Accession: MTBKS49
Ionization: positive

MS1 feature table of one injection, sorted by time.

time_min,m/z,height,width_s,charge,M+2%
6.49,102.506,3.0e1,62,-,-
6.50,140.995,7.2e1,10,-,-
6.50,141.983,3.1e1,10,-,-
6.51,130.964,2.5e1,4,-,-
6.52,124.960,2.5e1,14,-,-
6.55,100.957,3.1e1,7,-,-
6.55,281.051,2.5e1,6,-,-
6.55,149.931,8.0e1,130,-,-
6.55,177.053,5.7e1,73,-,-
6.55,297.077,2.9e1,11,-,-
6.56,139.984,6.6e1,7,-,-
6.56,156.989,2.6e1,7,-,-
6.57,119.958,3.2e1,27,-,-
6.57,187.924,2.9e1,5,-,-
6.58,133.930,3.4e1,102,-,-
6.59,140.992,9.7e1,3,-,-
6.59,149.023,4.1e1,28,-,-
6.61,267.890,2.4e1,4,-,-
6.62,130.968,2.9e1,11,-,-
6.63,391.279,2.4e1,13,-,-
6.64,108.962,2.5e1,26,-,-
6.65,422.170,5.5e1,3,-,-
6.65,100.956,3.2e1,6,-,-
6.66,186.971,9.0e1,3,-,-
6.66,647.263,6.5e1,4,-,-
6.66,177.052,6.1e1,27,-,-
6.66,495.212,3.6e1,5,-,-
6.66,297.081,3.5e1,16,-,-
6.66,206.062,8.6e1,3,-,-
6.66,142.992,3.8e1,11,-,-
6.68,149.021,5.0e1,67,-,-
6.70,187.922,3.6e1,6,-,-
6.70,128.950,3.3e1,3,-,-
6.70,156.985,3.0e1,4,-,-
6.71,114.958,4.6e1,35,-,-
6.75,313.904,2.6e1,5,-,-
6.75,174.958,2.4e1,6,-,-
6.76,126.965,3.0e1,16,-,-
6.77,649.288,3.0e1,6,-,-
6.77,128.951,3.9e1,28,-,-
6.78,112.517,2.3e1,14,-,-
6.80,130.965,3.2e1,9,-,-
6.80,313.898,2.4e1,11,-,-
6.81,140.990,8.3e1,4,-,-
6.82,100.957,2.7e1,5,-,-
6.84,186.973,7.9e1,7,-,-
6.85,209.111,2.3e1,3,-,-
6.87,108.515,2.7e1,16,-,-
6.87,124.958,2.4e1,3,-,-
6.88,153.957,3.1e1,5,-,-
6.91,297.075,2.6e1,6,-,-
6.93,100.954,3.4e1,8,-,-
6.93,119.959,3.0e1,8,-,-
6.93,130.967,2.5e1,9,-,-
6.94,158.962,9.4e1,4,-,-
6.95,135.970,3.2e1,8,-,-
6.96,140.994,8.2e1,27,-,-
6.96,177.049,5.1e1,4,-,-
6.96,141.983,3.8e1,10,-,-
6.97,133.973,4.7e1,19,-,-
6.97,142.989,4.5e1,17,-,-
6.98,141.956,6.7e1,55,-,-
6.99,108.960,2.4e1,5,-,-
7.00,153.957,2.5e1,5,-,-
7.00,116.965,2.5e1,3,-,-
7.03,186.976,7.4e1,7,-,-
7.04,187.923,2.5e1,10,-,-
7.06,142.986,4.5e1,15,-,-
7.07,297.078,3.6e1,21,-,-
7.08,133.928,2.4e1,7,-,-
7.09,119.956,3.1e1,7,-,-
7.09,114.960,4.3e1,7,-,-
7.09,156.984,3.0e1,6,-,-
7.09,102.090,2.5e1,19,-,-
7.10,130.966,3.1e1,6,-,-
7.10,297.084,2.7e1,5,-,-
7.10,187.919,2.4e1,7,-,-
7.12,142.988,4.2e1,4,-,-
7.15,100.957,3.3e1,7,-,-
7.15,135.926,2.8e1,14,-,-
7.15,140.993,7.3e1,4,-,-
7.16,156.989,2.5e1,6,-,-
7.17,139.986,8.1e1,159,-,-
7.17,601.297,5.3e1,5,-,-
7.18,223.984,2.3e1,12,-,-
7.21,126.967,2.5e1,6,-,-
7.22,209.113,3.2e1,5,-,-
7.23,141.985,3.1e1,16,-,-
7.23,313.895,2.7e1,5,-,-
7.25,178.988,4.9e1,4,-,-
7.26,135.969,2.6e1,10,-,-
7.26,100.956,2.6e1,3,-,-
7.27,177.052,6.0e1,23,-,-
7.28,153.955,2.8e1,4,-,-
7.28,101.070,2.4e1,10,-,-
7.28,607.292,2.3e1,8,-,-
7.29,178.991,5.3e1,3,-,-
7.30,137.964,6.2e1,9,-,-
7.30,323.124,3.3e1,3,-,-
7.30,108.962,3.1e1,16,-,-
7.30,400.143,2.8e1,3,-,-
7.31,226.176,7.8e1,5,-,-
7.31,142.992,2.9e1,5,-,-
7.31,124.961,2.8e1,18,-,-
7.31,140.992,9.6e1,23,-,-
7.31,174.958,2.4e1,2,-,-
7.32,126.968,2.4e1,11,-,-
7.34,182.960,6.7e1,33,-,-
7.34,128.952,3.2e1,18,-,-
7.35,141.981,4.7e1,6,-,-
7.36,100.958,3.0e1,10,-,-
7.36,187.921,2.9e1,3,-,-
7.37,186.974,7.4e1,6,-,-
7.37,119.957,2.7e1,14,-,-
7.37,112.516,2.4e1,9,-,-
7.37,114.958,4.4e1,21,-,-
7.39,186.978,6.2e1,12,-,-
7.39,177.050,5.3e1,3,-,-
7.39,158.000,2.5e1,5,-,-
7.42,154.965,7.4e1,134,-,-
7.42,297.077,2.8e1,5,-,-
7.46,221.173,7.5e1,4,-,-
7.47,277.236,8.7e1,4,-,-
7.48,135.968,2.6e1,8,-,-
7.49,177.053,5.3e1,7,-,-
7.51,130.966,2.6e1,18,-,-
7.51,184.922,2.6e1,10,-,-
7.52,128.952,3.3e1,12,-,-
7.52,108.515,3.2e1,24,-,-
7.52,325.980,2.9e1,4,-,-
7.53,286.957,4.5e1,5,-,-
7.53,243.880,2.6e1,3,-,-
7.53,223.985,2.8e1,7,-,-
7.53,113.014,2.6e1,4,-,-
7.53,112.960,2.5e1,6,-,-
7.53,112.515,2.4e1,12,-,-
7.55,106.906,2.4e1,9,-,-
7.56,156.987,2.7e1,4,-,-
7.57,297.076,3.3e1,2,1,-
7.58,153.960,2.8e1,11,-,-
7.59,119.959,3.1e1,12,-,-
7.59,158.001,2.4e1,23,-,-
7.59,182.958,6.2e1,3,-,-
7.61,227.122,8.0e1,4,-,-
7.61,297.081,2.5e1,3,-,-
7.61,153.955,2.5e1,11,-,-
7.62,133.928,3.6e1,10,-,-
7.62,174.955,2.9e1,12,-,-
7.63,177.049,6.4e1,4,-,-
7.63,135.926,2.8e1,14,-,-
7.64,102.091,2.9e1,7,-,-
7.64,111.518,4.0e1,9,-,-
7.65,147.931,1.0e2,10,-,-
7.65,391.279,2.4e1,5,-,-
7.67,313.195,5.2e1,7,-,-
7.68,128.953,2.7e1,14,-,-
7.70,156.991,2.5e1,3,-,-
7.72,297.077,2.9e1,7,-,-
7.72,108.907,2.7e1,4,-,-
7.72,267.895,2.5e1,6,-,-
7.73,186.976,8.0e1,6,-,-
7.74,119.958,3.0e1,15,-,-
7.74,135.969,2.6e1,13,-,-
7.74,112.962,2.3e1,6,-,-
7.75,100.956,2.8e1,5,-,-
7.75,186.974,7.3e1,8,-,-
7.75,178.989,5.5e1,42,1,-
7.76,133.930,3.7e1,16,-,-
7.77,147.934,8.2e1,7,-,-
7.77,140.992,8.1e1,8,-,-
7.77,153.958,2.7e1,12,-,-
7.78,187.925,2.8e1,12,-,-
7.79,149.931,8.2e1,43,-,-
7.80,158.958,8.0e1,10,-,-
7.80,177.052,6.0e1,46,-,-
7.80,297.079,3.1e1,20,-,-
7.81,141.955,5.4e1,13,-,-
7.81,142.992,2.7e1,10,-,-
7.82,111.519,5.3e1,8,-,-
7.83,141.982,3.0e1,5,-,-
7.84,100.960,3.6e1,8,-,-
7.84,124.960,2.5e1,38,-,-
7.86,243.883,2.4e1,10,-,-
7.92,145.952,9.2e1,9,-,-
7.92,158.960,8.3e1,81,-,-
7.92,184.924,2.7e1,14,-,-
7.92,153.960,2.4e1,10,-,-
7.93,187.922,3.1e1,9,-,-
7.93,174.956,3.1e1,28,-,-
7.93,391.277,2.6e1,18,-,-
7.94,142.987,4.5e1,29,-,-
7.94,114.955,3.4e1,11,-,-
7.94,128.951,2.7e1,37,-,-
7.94,130.966,2.5e1,5,-,-
7.95,140.989,8.3e1,6,-,-
7.97,108.961,2.9e1,23,-,-
7.97,113.014,2.5e1,8,-,-
7.97,108.514,2.7e1,108,-,-
7.98,182.958,5.2e1,4,-,-
7.98,243.882,2.6e1,9,-,-
7.99,186.976,7.9e1,8,-,-
7.99,116.962,3.2e1,4,-,-
7.99,408.981,2.9e1,8,-,-
8.00,133.930,3.5e1,45,-,-
8.01,126.966,2.7e1,12,-,-
8.02,408.986,3.8e1,6,-,-
8.02,113.964,5.3e1,34,-,-
8.03,112.517,2.7e1,13,-,-
8.04,243.877,2.6e1,5,-,-
8.08,133.975,5.0e1,22,-,-
8.09,186.977,6.3e1,4,-,-
8.09,182.960,5.7e1,15,-,-
8.09,142.990,3.8e1,8,-,-
8.11,141.957,5.8e1,11,-,-
8.11,228.190,3.2e1,3,-,-
8.12,141.983,3.2e1,10,-,-
8.13,106.908,2.9e1,7,-,-
8.13,153.956,2.6e1,10,-,-
8.14,100.960,3.6e1,9,-,-
8.16,243.880,4.3e1,5,-,-
8.17,349.234,3.3e1,10,-,-
8.18,140.993,9.3e1,25,-,-
8.19,142.987,4.4e1,11,-,-
8.19,156.987,2.9e1,4,-,-
8.19,158.000,2.8e1,10,-,-
8.19,137.963,7.3e1,148,-,-
8.19,106.908,2.8e1,3,-,-
8.19,108.962,2.6e1,19,-,-
8.19,102.090,2.4e1,14,-,-
8.20,228.190,5.9e1,7,-,-
8.20,178.989,5.3e1,25,-,-
8.20,116.960,3.0e1,7,-,-
8.20,108.905,2.7e1,37,-,-
8.22,147.932,1.0e2,41,-,-
8.22,141.984,2.9e1,5,-,-
8.22,349.230,2.8e1,5,-,-
8.24,187.922,2.8e1,16,-,-
8.24,102.506,3.3e1,92,-,-
8.25,141.981,3.9e1,6,-,-
8.26,124.960,2.6e1,20,-,-
8.27,186.977,6.8e1,17,-,-
8.27,114.957,4.6e1,20,-,-
8.27,297.079,2.7e1,9,-,-
8.28,119.959,3.3e1,8,-,-
8.28,341.988,2.6e1,6,-,-
8.28,156.991,2.3e1,6,-,-
8.29,339.989,3.3e1,5,-,-
8.29,156.985,3.1e1,7,-,-
8.30,338.014,2.8e1,6,-,-
8.31,336.020,4.6e1,10,-,-
8.31,256.077,3.9e1,8,-,-
8.31,149.019,3.9e1,5,-,-
8.31,158.153,2.8e1,10,-,-
8.32,125.964,6.6e1,51,-,-
8.33,113.013,2.3e1,8,-,-
8.34,243.881,3.6e1,6,-,-
8.35,126.968,2.8e1,14,-,-
8.35,100.958,3.7e1,38,-,-
8.37,141.956,5.2e1,38,-,-
8.37,339.997,3.5e1,6,-,-
8.39,281.167,6.8e1,10,-,-
8.40,177.052,5.4e1,12,-,-
8.40,243.884,3.4e1,3,-,-
8.41,151.091,2.3e1,6,-,-
8.42,182.959,5.8e1,27,-,-
8.42,187.921,3.6e1,4,-,-
8.43,178.987,4.2e1,3,-,-
8.44,188.972,3.3e1,3,-,-
8.44,142.992,3.2e1,7,-,-
8.44,116.968,2.6e1,5,-,-
8.44,184.920,2.4e1,7,-,-
8.45,391.278,2.4e1,6,-,-
8.46,141.985,3.3e1,3,-,-
8.48,297.081,3.5e1,22,-,-
8.49,243.881,3.9e1,5,-,-
8.49,112.515,2.9e1,8,-,-
8.49,187.923,2.9e1,7,-,-
8.49,102.092,2.7e1,26,-,-
8.50,185.924,3.1e1,7,-,-
8.53,135.926,2.6e1,31,-,-
8.54,124.963,2.4e1,4,-,-
8.56,140.994,8.4e1,5,-,-
8.56,101.965,7.5e1,363,-,-
8.56,113.964,5.7e1,50,-,-
8.57,106.906,2.8e1,28,-,-
8.57,108.906,2.6e1,24,-,-
8.58,177.053,6.1e1,23,-,-
8.58,114.957,3.9e1,22,-,-
8.59,101.070,3.4e1,24,-,-
8.59,174.955,2.7e1,12,-,-
8.62,135.970,2.5e1,25,-,-
8.63,187.922,3.3e1,10,-,-
8.63,220.166,6.2e1,11,-,-
8.66,140.992,8.1e1,4,-,-
8.66,124.962,2.8e1,3,-,-
8.68,156.987,3.7e1,8,-,-
8.68,141.981,3.9e1,7,-,-
8.68,142.990,3.7e1,3,-,-
8.68,174.957,2.5e1,8,-,-
8.69,178.989,5.1e1,30,-,-
8.69,153.956,2.9e1,9,-,-
8.74,101.073,3.2e1,5,-,-
8.76,182.960,7.0e1,90,-,-
8.76,186.978,6.6e1,17,-,-
8.79,133.974,4.7e1,63,-,-
8.79,141.953,4.3e1,9,-,-
8.79,119.957,2.8e1,17,-,-
8.79,313.902,2.7e1,17,-,-
8.80,125.966,5.7e1,12,-,-
8.81,147.933,9.9e1,37,-,-
8.82,243.880,4.3e1,16,-,-
8.83,288.282,3.4e1,8,-,-
8.84,141.983,3.8e1,7,-,-
8.85,124.962,2.5e1,8,-,-
8.85,102.128,2.3e1,5,-,-
8.86,187.924,2.9e1,4,-,-
8.86,116.961,2.6e1,3,-,-
8.87,112.516,3.7e1,7,-,-
8.87,100.955,3.1e1,6,-,-
8.87,391.279,2.6e1,5,-,-
8.88,114.956,3.8e1,11,-,-
8.89,140.993,8.2e1,11,-,-
8.89,101.070,3.6e1,7,-,-
8.90,156.987,2.9e1,10,-,-
8.90,153.959,2.7e1,24,-,-
8.91,243.881,4.9e1,14,-,-
8.91,142.990,4.3e1,13,-,-
8.92,186.974,7.4e1,6,-,-
8.92,108.962,2.4e1,25,-,-
8.95,288.285,6.7e1,3,-,-
8.95,102.092,2.6e1,6,-,-
8.96,174.955,2.9e1,13,-,-
8.97,149.022,9.9e1,20,-,-
8.98,133.972,3.4e1,6,-,-
8.98,119.958,2.4e1,3,-,-
8.99,141.955,4.7e1,41,-,-
9.01,126.966,2.5e1,8,-,-
9.01,111.518,5.8e1,9,-,-
9.01,125.964,5.6e1,27,-,-
9.01,102.506,3.4e1,18,-,-
9.01,113.015,3.3e1,9,-,-
9.02,297.078,2.9e1,13,-,-
9.02,102.129,2.5e1,8,-,-
9.03,139.986,7.5e1,27,-,-
9.04,112.517,3.6e1,10,-,-
9.04,245.879,2.7e1,6,-,-
9.05,140.951,8.4e1,22,-,-
9.06,481.661,6.9e1,6,1,-
9.06,186.977,7.6e1,17,-,-
9.07,141.983,3.8e1,15,-,-
9.07,178.055,2.4e1,17,-,-
9.10,142.991,3.2e1,5,-,-
9.11,277.179,2.7e1,6,-,-
9.12,482.163,3.7e1,9,-,-
9.12,147.932,9.3e1,42,-,-
9.12,187.922,3.7e1,18,-,-
9.12,184.925,2.7e1,3,-,-
9.12,102.126,2.4e1,17,-,-
9.13,133.929,4.0e1,16,-,-
9.14,139.986,7.2e1,12,-,-
9.14,113.962,4.3e1,4,-,-
9.17,119.960,2.8e1,13,-,-
9.17,156.988,2.8e1,16,-,-
9.17,140.993,8.2e1,21,-,-
9.19,106.906,3.0e1,25,-,-
9.20,157.999,2.5e1,7,-,-
9.20,102.090,2.4e1,9,-,-
9.22,288.285,9.3e1,19,-,-
9.23,158.963,4.5e1,5,-,-
9.23,101.071,4.4e1,18,-,-
9.23,178.987,4.4e1,11,1,-
9.23,135.925,2.5e1,10,-,-
9.23,289.284,2.6e1,5,-,-
9.24,391.272,2.5e1,5,-,-
9.28,177.054,6.9e1,4,-,-
9.29,135.930,2.3e1,7,-,-
9.33,391.283,2.7e1,6,-,-
9.33,102.090,2.5e1,37,-,-
9.34,141.981,3.9e1,9,-,-
9.35,140.951,8.3e1,18,-,-
9.35,153.958,2.7e1,18,-,-
9.35,112.517,2.4e1,8,-,-
9.36,140.988,9.3e1,8,-,-
9.37,245.875,2.7e1,9,-,-
9.40,158.959,4.6e1,3,-,-
9.40,187.925,3.5e1,4,-,-
9.40,106.908,2.7e1,8,-,-
9.40,184.921,2.7e1,9,-,-
9.41,114.957,4.0e1,48,-,-
9.42,243.880,5.0e1,19,-,-
9.43,156.988,2.3e1,12,-,-
9.45,158.963,4.7e1,13,-,-
9.45,174.956,3.0e1,10,-,-
9.46,140.993,7.0e1,6,-,-
9.46,185.920,2.3e1,8,-,-
9.47,113.961,4.0e1,3,-,-
9.47,297.079,3.3e1,6,-,-
9.47,288.282,3.3e1,9,-,-
9.47,187.922,3.2e1,8,-,-
9.48,317.287,2.3e1,5,-,-
